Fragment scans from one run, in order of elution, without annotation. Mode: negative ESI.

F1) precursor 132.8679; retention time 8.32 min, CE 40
    Peak m/z    intensity
=========================
     71.0133            2
     78.9585            3
     96.9699            4
    132.8679          100

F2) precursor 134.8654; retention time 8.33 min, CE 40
    Peak m/z    intensity
=========================
     59.5652            1
     96.9696            2
    134.8657          100

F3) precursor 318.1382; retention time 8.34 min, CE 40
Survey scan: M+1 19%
    Peak m/z    intensity
=========================
     59.5205           43
     92.0848           67
    114.9086           43
    137.6752           47
    144.4124           44
    181.1232          100
    244.6284           46

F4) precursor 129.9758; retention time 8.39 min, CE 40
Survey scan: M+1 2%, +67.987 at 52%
    Peak m/z    intensity
=========================
     58.5061            3
     61.9877          100
     77.3347            3
     92.0823            4
     92.5866            3

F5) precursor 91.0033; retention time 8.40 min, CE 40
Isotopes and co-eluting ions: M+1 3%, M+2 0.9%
    Peak m/z    intensity
=========================
     50.3908          100
     71.0055          100
     83.1666           87

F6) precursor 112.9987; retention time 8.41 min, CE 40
    Peak m/z    intensity
=========================
     68.9952          100
     84.9903            2

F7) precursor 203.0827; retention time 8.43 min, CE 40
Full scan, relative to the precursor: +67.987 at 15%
    Peak m/z    intensity
=========================
     57.0339            2
     75.0268          100
     84.0450           19
    132.0821            5

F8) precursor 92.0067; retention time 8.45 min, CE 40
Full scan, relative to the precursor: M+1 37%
    Peak m/z    intensity
=========================
     65.0139          100

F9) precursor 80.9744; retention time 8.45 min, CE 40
    Peak m/z    intensity
=========================
     56.3478           87
     58.8139          100

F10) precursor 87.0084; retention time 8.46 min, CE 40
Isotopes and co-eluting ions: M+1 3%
    Peak m/z    intensity
=========================
     50.9289            5
     59.0130            6
     87.0083          100

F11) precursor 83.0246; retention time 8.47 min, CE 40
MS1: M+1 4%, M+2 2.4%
    Peak m/z    intensity
=========================
     63.0771            1
     68.0011            1
     83.0247          100

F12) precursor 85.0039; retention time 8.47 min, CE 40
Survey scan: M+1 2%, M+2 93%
    Peak m/z    intensity
=========================
     57.9927            6
     85.0039          100

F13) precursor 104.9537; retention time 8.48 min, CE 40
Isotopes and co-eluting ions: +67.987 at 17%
    Peak m/z    intensity
=========================
     75.5130           23
     78.1993           26
     92.0824          100
     92.0867           31

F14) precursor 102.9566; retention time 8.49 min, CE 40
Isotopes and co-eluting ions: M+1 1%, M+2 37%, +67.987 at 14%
    Peak m/z    intensity
=========================
     57.0338            6
     59.0132          100
     61.9879            4
     68.9013            4
     74.9617           18

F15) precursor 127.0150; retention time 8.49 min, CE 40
    Peak m/z    intensity
=========================
     82.9458           88
     82.9895           86
     85.0402           73
     92.0828           95
    127.0150          100

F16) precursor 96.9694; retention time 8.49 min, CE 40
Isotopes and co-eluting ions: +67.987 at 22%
    Peak m/z    intensity
=========================
     78.9585          100
     96.9691           16

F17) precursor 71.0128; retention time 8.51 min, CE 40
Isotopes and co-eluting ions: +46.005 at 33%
    Peak m/z    intensity
=========================
     51.9396           17
     61.0455           17
     68.7905           19
     71.0134          100

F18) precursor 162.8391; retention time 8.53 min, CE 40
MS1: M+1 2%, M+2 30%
    Peak m/z    intensity
=========================
     92.0854            2
    118.9926           12
    162.8390          100

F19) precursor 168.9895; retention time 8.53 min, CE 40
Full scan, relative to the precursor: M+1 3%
    Peak m/z    intensity
=========================
     51.4982            8
     92.0848            8
    100.3726            9
    168.9892          100

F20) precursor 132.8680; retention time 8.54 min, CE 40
    Peak m/z    intensity
=========================
     60.0105            2
     71.0132            1
     78.9588            3
     96.9694            6
    115.8394            1
    132.8680          100

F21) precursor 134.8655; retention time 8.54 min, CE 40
    Peak m/z    intensity
=========================
     59.6638            1
     60.3788            2
     65.3075            1
     77.9570            1
     92.0843            8
    107.8283            2
    134.8657          100

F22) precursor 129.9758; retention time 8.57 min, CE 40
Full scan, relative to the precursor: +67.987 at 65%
    Peak m/z    intensity
=========================
     61.9877          100
     69.5321            3
     71.1632            3
     71.3007            3
     85.0285            4
     92.0836            4

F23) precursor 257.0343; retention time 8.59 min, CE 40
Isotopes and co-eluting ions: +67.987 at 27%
    Peak m/z    intensity
=========================
     55.9337           22
     74.3960           21
     82.8397           24
     93.4587           22
    104.8401           24
    113.7320           24
    126.1726           23
    229.0399          100
    257.0351           51

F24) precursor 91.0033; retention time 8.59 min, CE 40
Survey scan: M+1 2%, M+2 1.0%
    Peak m/z    intensity
=========================
     58.0298           70
     63.0754           67
     65.0137          100
     79.0019           75

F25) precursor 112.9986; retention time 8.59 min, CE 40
    Peak m/z    intensity
=========================
     68.9952          100

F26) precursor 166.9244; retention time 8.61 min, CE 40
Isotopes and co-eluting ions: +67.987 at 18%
    Peak m/z    intensity
=========================
     62.0930            5
    104.0931            5
    110.9344           37
    136.9317            5
    138.9298          100
    166.9248            7

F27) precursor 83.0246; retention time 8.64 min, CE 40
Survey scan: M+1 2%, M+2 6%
    Peak m/z    intensity
=========================
     65.8991            1
     68.0008            1
     83.0246          100

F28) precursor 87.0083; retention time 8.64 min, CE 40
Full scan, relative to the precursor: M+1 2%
    Peak m/z    intensity
=========================
     50.5454            6
     55.2135            5
     87.0083          100

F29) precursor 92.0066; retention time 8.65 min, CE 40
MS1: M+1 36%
    Peak m/z    intensity
=========================
     65.0138          100

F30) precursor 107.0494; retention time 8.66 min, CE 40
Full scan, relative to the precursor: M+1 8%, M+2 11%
    Peak m/z    intensity
=========================
     65.0139           76
     92.0823           16
    107.0499          100

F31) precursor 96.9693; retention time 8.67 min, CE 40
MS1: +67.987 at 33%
    Peak m/z    intensity
=========================
     78.9585          100
     96.9691           16

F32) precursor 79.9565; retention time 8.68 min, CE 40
    Peak m/z    intensity
=========================
     50.8207           17
     53.6400           17
     69.8967           18
     79.9568          100

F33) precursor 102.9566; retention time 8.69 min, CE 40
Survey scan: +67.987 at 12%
    Peak m/z    intensity
=========================
     54.0617            4
     57.0340            6
     59.0133          100
     74.9617           25
     92.0812           10
     92.0856            8

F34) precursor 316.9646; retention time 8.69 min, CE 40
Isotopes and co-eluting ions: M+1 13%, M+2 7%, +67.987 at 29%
    Peak m/z    intensity
=========================
     79.9570           32
     80.9648            4
     92.0824            8
    107.0501          100
    112.9856            5
    181.0197            3
    187.0069           77
    209.0132           12
    237.0072            3
    242.9641            3

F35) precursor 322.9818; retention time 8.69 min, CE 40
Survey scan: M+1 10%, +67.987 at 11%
    Peak m/z    intensity
=========================
     79.9568           23
     80.9648            5
     88.8678            2
    107.0500           80
    187.0074          100
    219.7966            2
    228.9956            3

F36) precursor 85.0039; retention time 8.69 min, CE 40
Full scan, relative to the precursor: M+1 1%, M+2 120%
    Peak m/z    intensity
=========================
     51.5519            1
     57.9927            3
     60.6659            2
     60.7318            2
     62.6592            2
     69.1588            2
     80.5429            2
     85.0038          100

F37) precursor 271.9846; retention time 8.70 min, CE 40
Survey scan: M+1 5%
    Peak m/z    intensity
=========================
     72.9733            5
     79.9571           31
     87.1005            6
     92.0857            5
    107.0500          100
    140.0990            5
    142.1575            5
    187.0075           87

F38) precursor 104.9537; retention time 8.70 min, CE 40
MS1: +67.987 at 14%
    Peak m/z    intensity
=========================
     51.9271           21
     65.0139           26
     92.0828          100

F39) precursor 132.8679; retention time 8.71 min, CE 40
    Peak m/z    intensity
=========================
     78.9585            2
     92.0837            2
     96.9692            8
    132.8680          100

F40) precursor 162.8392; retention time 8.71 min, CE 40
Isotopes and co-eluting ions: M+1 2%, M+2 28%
    Peak m/z    intensity
=========================
     92.0827           18
    114.9728            5
    118.9929           38
    162.8392          100

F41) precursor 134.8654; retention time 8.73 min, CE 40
    Peak m/z    intensity
=========================
     87.9951            2
     92.0840            2
    134.8656          100

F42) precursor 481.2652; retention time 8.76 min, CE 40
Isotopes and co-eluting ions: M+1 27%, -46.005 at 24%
    Peak m/z    intensity
=========================
     52.9974           42
     92.0850           67
    120.9940           44
    143.0946           46
    174.9632           44
    198.0384           41
    361.2234          100
    412.1227           43

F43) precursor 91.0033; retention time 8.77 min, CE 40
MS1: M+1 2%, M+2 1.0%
    Peak m/z    intensity
=========================
     56.4953           97
     65.0142          100

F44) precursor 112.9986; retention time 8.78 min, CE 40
    Peak m/z    intensity
=========================
     68.9952          100
     84.9902            2

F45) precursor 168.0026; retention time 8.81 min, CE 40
    Peak m/z    intensity
=========================
     54.1489           79
     55.4732           93
     90.6453           81
    155.3402          100

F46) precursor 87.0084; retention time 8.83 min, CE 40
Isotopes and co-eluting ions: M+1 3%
    Peak m/z    intensity
=========================
     50.6214            4
     59.4294            5
     63.7472            4
     65.1471            4
     87.0083          100

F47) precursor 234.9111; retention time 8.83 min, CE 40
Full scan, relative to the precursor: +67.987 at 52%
    Peak m/z    intensity
=========================
     87.9822           25
    104.0346           22
    138.9297          100
    168.1614           25
    172.0383           22

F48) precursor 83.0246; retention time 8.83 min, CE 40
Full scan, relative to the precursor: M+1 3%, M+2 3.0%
    Peak m/z    intensity
=========================
     66.9587            1
     68.0011            1
     83.0247          100

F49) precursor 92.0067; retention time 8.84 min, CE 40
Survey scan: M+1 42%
    Peak m/z    intensity
=========================
     65.0139          100

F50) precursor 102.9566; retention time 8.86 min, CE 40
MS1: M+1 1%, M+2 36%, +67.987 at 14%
    Peak m/z    intensity
=========================
     57.0338            8
     59.0133          100
     61.9880            8
     74.9612           10
    102.9567            6

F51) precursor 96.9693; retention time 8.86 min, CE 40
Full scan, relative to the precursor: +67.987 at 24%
    Peak m/z    intensity
=========================
     78.9585          100
     96.9694           17

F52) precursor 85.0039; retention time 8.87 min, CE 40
    Peak m/z    intensity
=========================
     57.9929            4
     74.9839            2
     85.0039          100

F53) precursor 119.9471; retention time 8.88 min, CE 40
    Peak m/z    intensity
=========================
     54.0469            3
     61.9878          100
     97.0755            3

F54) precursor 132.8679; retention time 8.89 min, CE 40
    Peak m/z    intensity
=========================
     50.9144            2
     53.9901            2
     78.9586            2
     92.0862            2
     96.9694            4
    132.8680          100

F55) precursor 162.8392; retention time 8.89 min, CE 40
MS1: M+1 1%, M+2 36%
    Peak m/z    intensity
=========================
     68.0930            6
     92.0861            6
     94.9804            6
    112.1496            5
    118.9930           53
    162.8390          100

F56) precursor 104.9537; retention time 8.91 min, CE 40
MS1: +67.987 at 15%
    Peak m/z    intensity
=========================
     54.5337           91
     66.9305           89
     78.0787          100

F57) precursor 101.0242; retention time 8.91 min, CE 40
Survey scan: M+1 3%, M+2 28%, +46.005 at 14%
    Peak m/z    intensity
=========================
     57.0338           62
     59.0132           60
     64.9565           50
     72.9925          100
     92.0836           90
    101.0244           82

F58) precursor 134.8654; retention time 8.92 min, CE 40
    Peak m/z    intensity
=========================
     74.9129            2
    105.9819            2
    115.0883            2
    134.8656          100

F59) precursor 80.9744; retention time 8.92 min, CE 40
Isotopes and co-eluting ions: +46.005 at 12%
    Peak m/z    intensity
=========================
     58.5706          100
     58.8678           94

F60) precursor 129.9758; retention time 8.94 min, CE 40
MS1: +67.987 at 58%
    Peak m/z    intensity
=========================
     58.0670            2
     61.9878          100
     92.0829            3

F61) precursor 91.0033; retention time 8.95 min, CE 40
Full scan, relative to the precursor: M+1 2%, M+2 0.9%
    Peak m/z    intensity
=========================
     65.0136           90
     78.9196          100
     78.9342           79

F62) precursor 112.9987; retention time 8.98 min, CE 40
    Peak m/z    intensity
=========================
     68.9952          100
     84.9903            2

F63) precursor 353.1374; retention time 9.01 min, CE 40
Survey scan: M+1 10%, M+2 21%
    Peak m/z    intensity
=========================
     50.9537           95
     64.9426           85
     92.0844          100
    211.8271           90

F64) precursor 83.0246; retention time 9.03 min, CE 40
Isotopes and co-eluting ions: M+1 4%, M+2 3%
    Peak m/z    intensity
=========================
     68.0010            2
     83.0247          100

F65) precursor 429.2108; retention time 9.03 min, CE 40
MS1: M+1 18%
    Peak m/z    intensity
=========================
     52.0762           51
     79.8764           50
    193.0847           63
    196.8936           53
    223.0956           62
    334.1971           56
    361.2245          100
    410.1293           57

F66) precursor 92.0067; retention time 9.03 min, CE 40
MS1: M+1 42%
    Peak m/z    intensity
=========================
     64.0060            2
     65.0139          100

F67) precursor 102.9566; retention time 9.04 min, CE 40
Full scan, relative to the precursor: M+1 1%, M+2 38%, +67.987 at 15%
    Peak m/z    intensity
=========================
     57.0341            8
     59.0132          100
     61.9881            8
     74.9615           29
     92.0822            8
     92.0869            6

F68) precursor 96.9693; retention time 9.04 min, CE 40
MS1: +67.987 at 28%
    Peak m/z    intensity
=========================
     78.9585          100
     96.9694           17

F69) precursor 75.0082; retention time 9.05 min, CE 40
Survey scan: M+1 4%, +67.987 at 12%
    Peak m/z    intensity
=========================
     67.1115            3
     69.7415            2
     73.0162            2
     75.0084          100

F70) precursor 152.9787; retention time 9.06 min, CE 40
    Peak m/z    intensity
=========================
     64.9983           66
     85.0701            6
    108.9889          100
    109.0290           15
    152.9794            8

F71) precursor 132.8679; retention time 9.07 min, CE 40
    Peak m/z    intensity
=========================
     78.9585            2
     92.0832            2
     96.9695            4
    132.8679          100

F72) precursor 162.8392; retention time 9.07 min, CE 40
    Peak m/z    intensity
=========================
     86.0974            5
     92.0840            8
    117.0624            6
    118.9932           69
    162.8392          100

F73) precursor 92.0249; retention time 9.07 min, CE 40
    Peak m/z    intensity
=========================
     65.0139          100
     92.0252           38

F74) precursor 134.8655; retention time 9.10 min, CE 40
    Peak m/z    intensity
=========================
     52.9935            2
     92.0852            6
    124.8789            2
    134.8657          100

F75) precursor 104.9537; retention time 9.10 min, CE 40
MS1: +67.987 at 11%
    Peak m/z    intensity
=========================
     76.9584           31
     92.0823          100
     92.0877           22

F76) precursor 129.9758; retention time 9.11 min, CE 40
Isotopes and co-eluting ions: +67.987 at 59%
    Peak m/z    intensity
=========================
     61.9878          100
     92.0822           10
     98.6466            2
    105.3268            2
    109.2287            2

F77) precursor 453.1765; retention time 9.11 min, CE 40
    Peak m/z    intensity
=========================
     58.9208           41
     76.9634           38
     92.0850          100
     97.8797           40
    101.0094           40

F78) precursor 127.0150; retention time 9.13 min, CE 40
    Peak m/z    intensity
=========================
     82.9457           57
     82.9892           45
     91.9199           39
     92.0811           94
     92.0869          100
    113.1193           43
    127.0146           79

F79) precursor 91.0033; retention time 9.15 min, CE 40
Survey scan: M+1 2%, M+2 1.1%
    Peak m/z    intensity
=========================
     64.2928           80
     73.4329          100

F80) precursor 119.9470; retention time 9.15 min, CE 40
    Peak m/z    intensity
=========================
     53.5226            3
     57.6181            3
     61.9877          100
    110.7788            4
    116.7794            3

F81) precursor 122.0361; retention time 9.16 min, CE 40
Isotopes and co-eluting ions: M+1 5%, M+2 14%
    Peak m/z    intensity
=========================
     61.9877          100
     92.0839           23
     95.0251           12
    122.0351           21

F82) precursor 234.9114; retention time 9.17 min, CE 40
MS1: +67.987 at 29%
    Peak m/z    intensity
=========================
    138.9296           97
    139.9935           94
    155.0180           53
    166.9247          100
    191.8265           53
    202.0387           54

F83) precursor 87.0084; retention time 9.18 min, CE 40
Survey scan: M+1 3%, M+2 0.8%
    Peak m/z    intensity
=========================
     59.0131            6
     68.0804            5
     87.0084          100

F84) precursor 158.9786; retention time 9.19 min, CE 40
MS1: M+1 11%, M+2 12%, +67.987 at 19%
    Peak m/z    intensity
=========================
     56.9926            4
     59.0132           10
     86.9931            5
     92.0832           35
    102.9886          100
    115.0766            5
    130.9839           81

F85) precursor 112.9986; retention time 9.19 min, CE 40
    Peak m/z    intensity
=========================
     68.9952          100

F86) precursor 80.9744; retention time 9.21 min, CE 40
    Peak m/z    intensity
=========================
     51.3579          100
     70.0647           71
     71.1622           73
     71.7869           84

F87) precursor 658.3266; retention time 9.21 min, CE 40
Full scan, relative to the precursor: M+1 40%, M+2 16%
    Peak m/z    intensity
=========================
     72.9748            8
     79.9570           87
     92.0857           16
    155.9688           10
    478.2643           75
    480.2837           16
    658.3276          100

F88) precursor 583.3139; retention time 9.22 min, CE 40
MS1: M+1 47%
    Peak m/z    intensity
=========================
     53.0206           85
     59.9200           89
    101.0944           88
    285.8873          100
    357.8334           96

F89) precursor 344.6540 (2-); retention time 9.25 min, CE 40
    Peak m/z    intensity
=========================
     64.9034           67
    117.2103           69
    183.1768           61
    239.4225           67
    357.3362           73
    514.2783           68
    540.1893           91
    558.2672          100

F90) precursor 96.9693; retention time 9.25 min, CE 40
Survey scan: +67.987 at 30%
    Peak m/z    intensity
=========================
     78.9585          100
     96.9691           17

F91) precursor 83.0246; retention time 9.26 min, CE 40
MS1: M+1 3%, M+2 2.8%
    Peak m/z    intensity
=========================
     68.0010            1
     83.0247          100

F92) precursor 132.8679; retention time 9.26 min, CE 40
    Peak m/z    intensity
=========================
     72.0901            2
     91.0299            2
     96.9694            2
    132.8680          100

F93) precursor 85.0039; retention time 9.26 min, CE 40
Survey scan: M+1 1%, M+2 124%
    Peak m/z    intensity
=========================
     57.9927            2
     85.0039          100

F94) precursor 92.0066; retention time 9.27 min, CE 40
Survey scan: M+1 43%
    Peak m/z    intensity
=========================
     65.0139          100

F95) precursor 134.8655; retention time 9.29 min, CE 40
    Peak m/z    intensity
=========================
     92.0832            7
    112.1292            2
    112.8892            2
    124.1614            2
    134.8656          100

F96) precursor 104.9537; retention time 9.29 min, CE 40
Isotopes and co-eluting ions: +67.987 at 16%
    Peak m/z    intensity
=========================
     70.5838           78
     76.9586          100
     88.2788           86
     98.4786           79

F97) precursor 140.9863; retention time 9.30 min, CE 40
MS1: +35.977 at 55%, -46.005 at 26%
    Peak m/z    intensity
=========================
     83.0247          100
     92.0823           60
     92.0869           56
     98.0245           82

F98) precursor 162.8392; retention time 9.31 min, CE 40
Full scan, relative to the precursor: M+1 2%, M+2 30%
    Peak m/z    intensity
=========================
     90.9136            5
     92.0840            6
     94.9809           11
    100.0942            6
    110.0297            6
    118.9926           50
    119.0503           20
    121.0525           10
    162.8389          100

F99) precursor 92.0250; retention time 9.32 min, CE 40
    Peak m/z    intensity
=========================
     65.0139          100
     92.0252           35

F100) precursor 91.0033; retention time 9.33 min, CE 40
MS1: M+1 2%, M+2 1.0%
    Peak m/z    intensity
=========================
     54.5899          100

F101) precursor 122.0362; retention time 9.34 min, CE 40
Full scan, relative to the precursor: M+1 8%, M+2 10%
    Peak m/z    intensity
=========================
     61.9879          100
     78.0681           13
     85.0322           13
     92.0827           23
    122.0351           21

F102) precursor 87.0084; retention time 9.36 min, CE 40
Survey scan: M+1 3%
    Peak m/z    intensity
=========================
     59.0131            5
     71.2454            5
     87.0083          100

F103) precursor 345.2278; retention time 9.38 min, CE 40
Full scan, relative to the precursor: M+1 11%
    Peak m/z    intensity
=========================
     65.0598           51
     92.0828          100
     95.0361           48
    152.0638           48
    157.1143           53
    289.9184           61
    345.2291           49

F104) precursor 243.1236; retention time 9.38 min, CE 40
    Peak m/z    intensity
=========================
    118.9665           53
    146.9610          100
    174.9558           42
    181.1241            5
    201.1136            5
    207.1011            9
    225.1132           15

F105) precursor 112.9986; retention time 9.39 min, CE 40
    Peak m/z    intensity
=========================
     68.9952          100

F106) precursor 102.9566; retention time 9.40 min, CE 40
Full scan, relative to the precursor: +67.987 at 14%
    Peak m/z    intensity
=========================
     59.0132          100
     74.9615           28
     75.0083            6
     78.9169            6
     79.8797            6
     92.0819            6
     92.9458            6

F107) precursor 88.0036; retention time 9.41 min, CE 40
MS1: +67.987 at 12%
    Peak m/z    intensity
=========================
     59.0134           21
     60.9924          100
     88.0037           97

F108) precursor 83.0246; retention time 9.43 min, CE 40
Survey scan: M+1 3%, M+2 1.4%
    Peak m/z    intensity
=========================
     68.0009            2
     83.0247          100

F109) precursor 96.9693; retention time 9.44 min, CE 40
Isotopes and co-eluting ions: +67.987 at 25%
    Peak m/z    intensity
=========================
     78.9585          100
     96.9694           17

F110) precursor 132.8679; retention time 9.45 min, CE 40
    Peak m/z    intensity
=========================
     68.9950            3
     78.9588            2
     82.8989            1
     92.0841            7
     96.9695            9
    132.8680          100

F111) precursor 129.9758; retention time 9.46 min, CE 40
    Peak m/z    intensity
=========================
     61.9878          100
     65.0139            4
     89.0146            4
     92.0829            3

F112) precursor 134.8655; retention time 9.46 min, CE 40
    Peak m/z    intensity
=========================
     64.0040            2
     65.0142            2
     78.9585            2
     92.0856            3
     96.9694            2
    134.8657          100

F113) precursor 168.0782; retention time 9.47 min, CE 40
    Peak m/z    intensity
=========================
     55.0538           28
     61.9877           31
    125.0976          100
    160.8441           28

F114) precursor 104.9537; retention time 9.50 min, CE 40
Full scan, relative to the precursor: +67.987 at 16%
    Peak m/z    intensity
=========================
     50.1991           90
     55.4649          100
     74.8452           92

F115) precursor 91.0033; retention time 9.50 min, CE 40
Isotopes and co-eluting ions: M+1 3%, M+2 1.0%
    Peak m/z    intensity
=========================
     73.4472          100
     77.0372           82
     79.3728           79

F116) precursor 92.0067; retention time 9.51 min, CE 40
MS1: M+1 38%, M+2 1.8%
    Peak m/z    intensity
=========================
     65.0139          100

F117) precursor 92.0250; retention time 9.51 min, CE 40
    Peak m/z    intensity
=========================
     65.0139          100
     92.0249           41

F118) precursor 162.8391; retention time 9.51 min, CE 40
    Peak m/z    intensity
=========================
    100.9508            5
    118.9929           69
    121.0519           25
    162.8391          100

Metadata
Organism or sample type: Canis lupus familiaris
MS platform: Thermo Q Exactive Orbitrap
Preparation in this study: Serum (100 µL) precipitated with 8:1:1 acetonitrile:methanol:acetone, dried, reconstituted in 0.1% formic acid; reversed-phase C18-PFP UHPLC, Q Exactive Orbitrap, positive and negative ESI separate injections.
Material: serum
Sample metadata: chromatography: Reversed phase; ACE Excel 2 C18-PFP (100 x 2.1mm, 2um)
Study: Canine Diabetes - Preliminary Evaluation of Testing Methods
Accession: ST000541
